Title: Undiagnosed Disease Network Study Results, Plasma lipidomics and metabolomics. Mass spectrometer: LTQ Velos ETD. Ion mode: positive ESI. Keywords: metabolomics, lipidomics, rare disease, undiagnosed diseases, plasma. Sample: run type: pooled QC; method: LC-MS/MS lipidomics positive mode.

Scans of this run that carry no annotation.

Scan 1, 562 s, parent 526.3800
{526.378, 33} {508.367, 15} {465.236, 20} {186.078, 27} {185.077, 38} {184.073, 100} {167.980, 5} {105.110, 15} {104.107, 47}

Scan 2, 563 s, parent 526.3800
{508.386, 100} {506.393, 5} {465.257, 23} {186.150, 5} {185.029, 7} {184.065, 13}

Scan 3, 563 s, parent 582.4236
{565.409, 46} {564.462, 24} {546.338, 10} {536.113, 5} {527.154, 15} {526.112, 70} {525.229, 16} {524.334, 100} {523.350, 7} {501.100, 5} {498.271, 5} {497.367, 10} {479.372, 4} {466.381, 4} {441.741, 13} {354.253, 18} {352.983, 8} {297.222, 4}

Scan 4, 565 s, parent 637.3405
{637.343, 94} {581.288, 87} {581.213, 19} {525.226, 20} {525.162, 10} {393.087, 6} {353.188, 100} {297.125, 11} {241.063, 7} {165.031, 14}

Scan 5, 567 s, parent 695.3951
{695.395, 14} {663.065, 5} {643.055, 4} {639.591, 6} {637.341, 100} {581.277, 35} {550.394, 6} {527.296, 7} {526.286, 8} {465.234, 11} {353.185, 17} {347.654, 6} {279.816, 6} {274.191, 4} {272.177, 5} {256.230, 4} {184.073, 8} {182.987, 5} {150.871, 5} {128.953, 10}

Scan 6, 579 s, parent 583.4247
{566.421, 46} {565.491, 90} {564.668, 39} {548.536, 9} {537.581, 12} {527.254, 60} {525.351, 100} {523.451, 13} {509.472, 12} {507.399, 26} {501.295, 51} {498.420, 29} {497.204, 10} {485.332, 21} {479.468, 9} {471.437, 14} {470.474, 11} {465.183, 9} {428.454, 13} {427.511, 17} {415.362, 12} {351.301, 9} {341.130, 12} {338.316, 10} {329.136, 10} {300.977, 18} {297.196, 9} {215.124, 57}

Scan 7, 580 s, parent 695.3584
{637.305, 100} {525.180, 4} {393.088, 4} {369.349, 4} {327.230, 5} {309.280, 4} {184.073, 13} {164.920, 11} {128.953, 8}

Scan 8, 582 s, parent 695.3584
{686.750, 10} {677.483, 59} {676.699, 11} {665.240, 9} {663.544, 14} {659.425, 6} {657.546, 6} {656.793, 8} {637.313, 100} {635.444, 26} {634.609, 11} {621.391, 9} {613.250, 51} {610.106, 17} {597.466, 8} {528.228, 7} {523.288, 9} {521.457, 6} {471.242, 9} {453.141, 8} {397.121, 21} {386.971, 10} {365.132, 7} {324.137, 7} {307.770, 16} {239.148, 7} {222.932, 7} {184.072, 10}

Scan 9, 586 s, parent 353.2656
{336.403, 43} {335.374, 100} {310.246, 5} {307.191, 27} {295.129, 18} {294.320, 16} {292.964, 13} {291.243, 6} {279.329, 29} {271.098, 6} {269.264, 5} {266.241, 62} {265.259, 8} {251.306, 8} {238.194, 7} {230.282, 25} {226.189, 4} {225.176, 5} {221.113, 6} {219.235, 4} {209.212, 9} {179.212, 14} {173.208, 5} {165.140, 5} {163.157, 7} {128.990, 7} {123.129, 12} {109.132, 16}

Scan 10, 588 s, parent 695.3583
{677.290, 100} {673.811, 33} {662.612, 42} {651.203, 32} {650.385, 12} {637.520, 92} {635.370, 44} {631.583, 13} {630.689, 10} {627.035, 24} {619.447, 11} {613.268, 85} {610.884, 16} {610.239, 17} {598.112, 18} {595.397, 11} {580.423, 13} {579.269, 16} {575.552, 17} {567.546, 17} {565.548, 21} {545.093, 11} {538.609, 14} {507.898, 12} {497.507, 13} {471.393, 11} {453.026, 20} {299.217, 13}

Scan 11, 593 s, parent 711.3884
{653.366, 100} {652.621, 12} {369.156, 17}

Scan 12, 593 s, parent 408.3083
{408.308, 24} {390.300, 11} {334.271, 100} {268.893, 8} {268.179, 11} {267.177, 55} {266.173, 58} {250.179, 54} {249.166, 25} {248.162, 34} {221.175, 8} {206.151, 9} {178.121, 6} {150.090, 7} {137.019, 25} {128.954, 10}

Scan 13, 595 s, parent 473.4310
{455.325, 5} {417.215, 16} {315.327, 6} {286.142, 24} {244.057, 100} {228.214, 26} {227.123, 4} {226.111, 19} {209.102, 22} {208.099, 7} {198.158, 12} {191.060, 11} {175.146, 4} {173.077, 46} {163.095, 15} {149.065, 7} {130.981, 9}

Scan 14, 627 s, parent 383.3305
{366.362, 4} {365.283, 100} {355.311, 11} {351.315, 5} {341.330, 7} {327.331, 9} {325.285, 11} {324.286, 15} {323.265, 24} {309.238, 11} {301.231, 5} {298.940, 7} {295.207, 5} {271.080, 5} {257.238, 5} {253.216, 6} {247.295, 15} {171.192, 8} {163.143, 9} {157.102, 14} {81.080, 4}

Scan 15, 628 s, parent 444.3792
{427.668, 50} {427.050, 51} {400.058, 23} {398.356, 60} {386.853, 38} {385.276, 66} {383.946, 33} {375.329, 40} {362.971, 62} {360.437, 13} {359.092, 100} {346.883, 18} {343.036, 29} {341.065, 63} {329.054, 19} {327.976, 22} {316.247, 44} {311.321, 53} {300.211, 61} {294.199, 35} {283.164, 12} {257.317, 96} {152.954, 14} {149.056, 42} {135.113, 16}

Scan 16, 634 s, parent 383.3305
{366.384, 8} {365.364, 100} {347.257, 6} {341.352, 9} {327.290, 9} {326.054, 5} {325.204, 8} {324.359, 15} {323.290, 30} {309.339, 5} {301.147, 7} {285.331, 7} {271.257, 5} {247.289, 14} {225.202, 4} {191.246, 6} {171.041, 5} {159.092, 4} {157.145, 9}

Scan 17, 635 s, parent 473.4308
{473.430, 9} {455.376, 7} {418.299, 100} {417.280, 22} {414.993, 6} {362.201, 15} {244.000, 5}

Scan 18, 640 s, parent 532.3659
{515.373, 100} {514.502, 61} {513.891, 49} {511.490, 13} {497.537, 9} {496.935, 17} {495.922, 22} {488.200, 9} {475.222, 21} {474.132, 20} {473.182, 19} {472.125, 24} {450.923, 43} {450.013, 13} {448.067, 19} {446.968, 41} {445.068, 8} {419.429, 9} {413.469, 10} {404.301, 12} {403.251, 8} {392.449, 12} {371.096, 11} {369.075, 11} {365.181, 7} {345.275, 11} {305.365, 8} {273.120, 8}

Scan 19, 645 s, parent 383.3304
{366.223, 23} {365.327, 100} {347.178, 5} {341.192, 5} {327.159, 4} {325.309, 10} {324.307, 7} {323.243, 13} {303.268, 4} {295.270, 6} {271.230, 6} {257.314, 5} {253.204, 4} {247.290, 11} {245.225, 5} {239.189, 5} {225.123, 5} {213.260, 5} {175.200, 7} {163.063, 7} {159.049, 8} {157.056, 7} {109.137, 5} {107.073, 5}

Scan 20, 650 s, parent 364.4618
{348.338, 19} {347.217, 65} {346.347, 100} {337.317, 8} {330.288, 10} {328.313, 20} {323.400, 14} {308.298, 24} {307.214, 17} {305.196, 41} {304.306, 18} {303.165, 20} {290.359, 10} {287.066, 6} {281.958, 10} {277.276, 22} {267.147, 6} {266.289, 5} {262.182, 14} {258.288, 9} {235.142, 8} {223.219, 5} {203.079, 18} {185.148, 11} {145.107, 9} {109.148, 20}

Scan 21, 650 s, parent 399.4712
{386.463, 10} {383.233, 9} {381.316, 42} {376.456, 15} {363.039, 10} {353.320, 20} {311.930, 9} {311.294, 54} {301.142, 43} {299.164, 12} {296.296, 49} {293.709, 10} {227.900, 10} {214.059, 17} {213.055, 100} {199.073, 85} {143.009, 20} {130.835, 11} {111.044, 11} {101.096, 17}

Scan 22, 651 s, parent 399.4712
{382.399, 5} {381.344, 27} {358.433, 52} {353.385, 7} {311.258, 28} {301.139, 8} {300.153, 4} {299.107, 100} {296.352, 12} {199.115, 17}

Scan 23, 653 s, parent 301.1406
{284.207, 6} {283.142, 100} {269.260, 5} {266.093, 8} {265.180, 22} {255.128, 15} {245.144, 10} {243.255, 12} {241.198, 8} {219.117, 11} {215.217, 4} {214.111, 12} {199.192, 7} {173.201, 7} {163.168, 4} {159.113, 12} {113.089, 8} {100.102, 4}

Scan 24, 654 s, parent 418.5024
{377.460, 21} {376.456, 100}

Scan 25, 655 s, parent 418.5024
{401.268, 11} {376.355, 13} {359.411, 16} {358.404, 100}

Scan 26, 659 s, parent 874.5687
{865.342, 10} {857.708, 39} {856.596, 54} {847.594, 7} {831.497, 16} {830.374, 14} {817.421, 24} {816.733, 27} {815.823, 30} {814.557, 29} {812.637, 8} {806.939, 11} {793.339, 43} {792.388, 46} {790.507, 28} {789.457, 100} {758.326, 8} {756.284, 7} {734.370, 6} {731.753, 7} {704.271, 7} {699.192, 8} {605.637, 7} {601.621, 70} {577.432, 47} {575.590, 46} {568.195, 12} {523.498, 6}

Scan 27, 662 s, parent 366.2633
{357.310, 5} {349.388, 66} {348.391, 44} {338.258, 5} {331.368, 26} {325.219, 5} {324.224, 13} {322.279, 6} {309.201, 4} {308.305, 18} {307.243, 22} {306.119, 9} {297.269, 6} {284.939, 5} {282.086, 15} {279.104, 100} {251.186, 5} {233.213, 4} {225.987, 4}

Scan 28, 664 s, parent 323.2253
{306.152, 24} {305.256, 100} {295.240, 23} {281.207, 13} {279.191, 8} {277.252, 7} {267.201, 13} {265.125, 15} {263.211, 28} {249.221, 16} {245.215, 7} {238.940, 14} {237.116, 8} {236.278, 6} {235.182, 10} {231.283, 9} {208.257, 10} {207.232, 13} {199.184, 6} {193.104, 5} {182.154, 13} {179.158, 6} {171.089, 21} {156.164, 5} {155.182, 6} {151.020, 8} {137.061, 7} {108.970, 5}

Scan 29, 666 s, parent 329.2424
{312.300, 8} {311.236, 100} {301.279, 6} {298.207, 4} {297.320, 7} {293.202, 7} {288.008, 5} {284.308, 14} {283.255, 17} {273.239, 9} {270.183, 13} {269.063, 29} {255.229, 19} {252.923, 24} {250.988, 23} {246.997, 25} {245.067, 7} {244.038, 6} {237.300, 11} {231.170, 9} {227.187, 8} {216.019, 10} {213.153, 6} {197.113, 10} {187.102, 7} {165.103, 4} {137.060, 8} {117.125, 10}

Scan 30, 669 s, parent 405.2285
{405.229, 100} {344.195, 2} {321.275, 3} {307.262, 3} {281.703, 2} {257.901, 2} {234.917, 4} {174.970, 2} {164.921, 3} {143.882, 3} {128.954, 10} {109.101, 4} {103.935, 2}

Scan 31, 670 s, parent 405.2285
{397.360, 6} {396.407, 14} {388.335, 30} {387.419, 100} {373.405, 9} {370.378, 10} {369.369, 24} {364.172, 5} {363.156, 13} {361.185, 11} {349.331, 13} {347.247, 48} {345.203, 24} {337.353, 7} {335.393, 9} {324.058, 6} {323.053, 25} {321.288, 21} {320.083, 7} {319.367, 6} {305.252, 8} {303.283, 5} {293.327, 6} {265.128, 7} {179.189, 5} {173.893, 5} {153.093, 4} {123.163, 25}

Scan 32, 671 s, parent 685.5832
{670.846, 12} {668.436, 13} {625.414, 32} {600.401, 22} {541.326, 22} {521.206, 22} {437.376, 21} {420.347, 9} {393.963, 8} {387.109, 8} {347.881, 10} {342.054, 10} {338.805, 8} {307.155, 9} {228.196, 10} {227.212, 38} {216.242, 9} {210.185, 100} {189.209, 8} {159.949, 8} {128.954, 29} {104.107, 13} {104.004, 7}

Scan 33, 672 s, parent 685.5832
{627.327, 4} {603.089, 5} {600.488, 5} {595.407, 100} {483.442, 7} {453.285, 28} {437.328, 20} {436.433, 5} {435.346, 16}

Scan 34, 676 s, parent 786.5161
{769.550, 14} {768.460, 38} {751.373, 7} {745.486, 5} {742.510, 14} {729.378, 19} {728.425, 26} {727.386, 42} {725.678, 12} {709.573, 7} {705.465, 21} {704.439, 37} {702.436, 35} {701.381, 100} {698.604, 5} {691.355, 7} {670.945, 9} {667.489, 5} {661.731, 6} {646.580, 6} {643.557, 7} {642.062, 10} {623.350, 5} {622.349, 5} {617.553, 11} {567.782, 5} {546.512, 17} {184.031, 56}

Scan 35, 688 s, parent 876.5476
{860.411, 9} {859.638, 40} {858.536, 53} {832.865, 19} {832.153, 17} {818.764, 32} {817.811, 21} {816.374, 13} {796.658, 12} {795.230, 41} {794.386, 58} {792.137, 20} {791.350, 51} {788.508, 10} {776.689, 10} {757.866, 9} {733.478, 10} {706.687, 10} {654.439, 9} {603.592, 42} {602.650, 9} {577.542, 100} {576.688, 15} {575.423, 16} {528.359, 10} {525.203, 9} {491.476, 11} {445.318, 9}

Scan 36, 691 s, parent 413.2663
{413.269, 100} {395.321, 10} {353.146, 5} {302.208, 11} {301.130, 76} {189.044, 5} {170.993, 3}

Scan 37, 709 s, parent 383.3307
{366.392, 9} {365.399, 100} {327.191, 8} {325.220, 7} {323.333, 22} {302.153, 4} {301.183, 10} {298.957, 9} {295.284, 6} {253.252, 11} {247.286, 11} {243.240, 4} {239.200, 11} {175.111, 4} {157.146, 10} {133.037, 4} {123.119, 5} {81.104, 7}

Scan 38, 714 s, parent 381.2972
{364.248, 16} {363.351, 100} {345.325, 6} {323.106, 14} {322.385, 10} {321.251, 10} {319.296, 5} {307.336, 10} {297.020, 12} {293.366, 16} {281.323, 5} {275.269, 6} {265.270, 12} {243.275, 8} {195.206, 4} {183.008, 8} {173.157, 7}

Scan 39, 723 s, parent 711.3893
{653.331, 13} {626.422, 100} {625.415, 15} {547.698, 4} {455.297, 5} {454.293, 27} {339.173, 7} {283.110, 7} {213.981, 4} {156.966, 4} {145.035, 4} {128.954, 7}

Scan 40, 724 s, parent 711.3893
{693.186, 8} {653.273, 100} {651.405, 7} {650.273, 4} {629.615, 5} {626.475, 55} {625.384, 23} {454.334, 10}

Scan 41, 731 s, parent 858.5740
{851.931, 11} {849.516, 11} {841.686, 11} {840.747, 89} {827.797, 17} {822.835, 24} {815.310, 29} {814.583, 54} {802.728, 17} {801.508, 25} {800.377, 52} {798.190, 26} {796.445, 13} {777.382, 35} {776.436, 57} {773.634, 100} {772.921, 54} {756.870, 17} {740.662, 11} {738.610, 13} {734.714, 16} {692.510, 19} {688.643, 13} {683.218, 19} {673.605, 12} {640.337, 33} {639.529, 13} {510.563, 14}

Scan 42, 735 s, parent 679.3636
{679.370, 57} {670.502, 23} {662.503, 37} {661.628, 27} {644.642, 12} {637.251, 25} {636.339, 23} {621.422, 57} {620.534, 17} {619.465, 100} {618.420, 14} {616.801, 12} {605.130, 19} {597.960, 19} {597.249, 17} {594.796, 28} {519.347, 13} {505.468, 18} {502.539, 16} {490.500, 22} {464.340, 14} {416.085, 15} {403.441, 10} {367.202, 20} {344.392, 20} {335.399, 12} {280.279, 13} {184.101, 12}

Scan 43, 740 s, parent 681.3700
{672.460, 4} {664.433, 7} {663.594, 17} {662.352, 10} {623.494, 19} {622.431, 100} {621.345, 22} {618.906, 9} {607.411, 7} {605.097, 7} {599.667, 7} {598.935, 27} {597.048, 6} {596.250, 8} {564.899, 9} {561.418, 9} {556.364, 4} {475.306, 5} {317.253, 5}

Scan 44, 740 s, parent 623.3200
{623.317, 100} {435.160, 11} {434.158, 34} {433.154, 20} {378.095, 4} {377.090, 3} {343.221, 2} {321.028, 2} {296.115, 2} {295.109, 2} {244.998, 5} {239.046, 2} {189.164, 2} {148.120, 2} {147.117, 5}

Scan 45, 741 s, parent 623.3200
{623.322, 30} {567.232, 100} {566.268, 29} {511.158, 34} {510.197, 19} {509.224, 4} {435.152, 5} {434.138, 20} {433.129, 13} {337.159, 8} {336.141, 11} {335.117, 7} {280.070, 4} {273.188, 7} {272.154, 9} {271.186, 6} {242.139, 5} {241.135, 4}

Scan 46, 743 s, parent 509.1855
{460.025, 13} {453.074, 100} {397.028, 5} {279.067, 8} {223.023, 13}

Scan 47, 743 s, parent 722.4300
{640.435, 5} {639.428, 5} {184.073, 24} {133.086, 5} {128.953, 6} {102.128, 100}

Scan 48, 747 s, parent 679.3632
{662.542, 93} {661.437, 80} {646.505, 34} {639.713, 11} {637.920, 18} {623.558, 10} {621.568, 74} {620.923, 100} {619.473, 55} {613.643, 13} {598.203, 45} {597.230, 68} {594.439, 87} {585.533, 18} {581.291, 11} {577.489, 8} {536.944, 19} {521.458, 15} {515.578, 40} {513.037, 15} {497.277, 12} {479.232, 21} {456.448, 26} {397.354, 17} {377.128, 33} {369.276, 18} {248.188, 14} {185.114, 11}

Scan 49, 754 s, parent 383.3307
{365.322, 100} {339.161, 6} {327.231, 7} {325.313, 7} {324.336, 11} {323.380, 13} {303.267, 5} {301.075, 10} {299.144, 12} {295.182, 7} {285.344, 7} {283.210, 12} {271.216, 9} {253.231, 7} {247.300, 15} {245.283, 6} {243.180, 6} {241.226, 7} {213.241, 8} {197.176, 6} {185.230, 10} {177.121, 7} {171.065, 5} {163.202, 14} {159.066, 8} {157.024, 13} {145.152, 6} {107.102, 7}

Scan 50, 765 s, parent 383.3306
{366.343, 8} {365.343, 100} {327.238, 4} {325.382, 5} {324.361, 7} {323.185, 13} {301.144, 4} {299.161, 6} {287.036, 4} {267.330, 7} {253.253, 6} {247.313, 14} {239.290, 4} {215.211, 5} {175.184, 8} {163.191, 10} {157.065, 11} {147.181, 5} {81.099, 5}

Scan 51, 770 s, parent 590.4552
{581.864, 4} {573.513, 100} {572.539, 78} {565.227, 5} {545.750, 6} {536.711, 6} {532.214, 18} {531.026, 9} {530.264, 9} {513.687, 7} {508.966, 11} {507.711, 11} {506.110, 13} {505.023, 39} {503.506, 6} {452.394, 5} {427.263, 5} {407.323, 4} {184.131, 13}
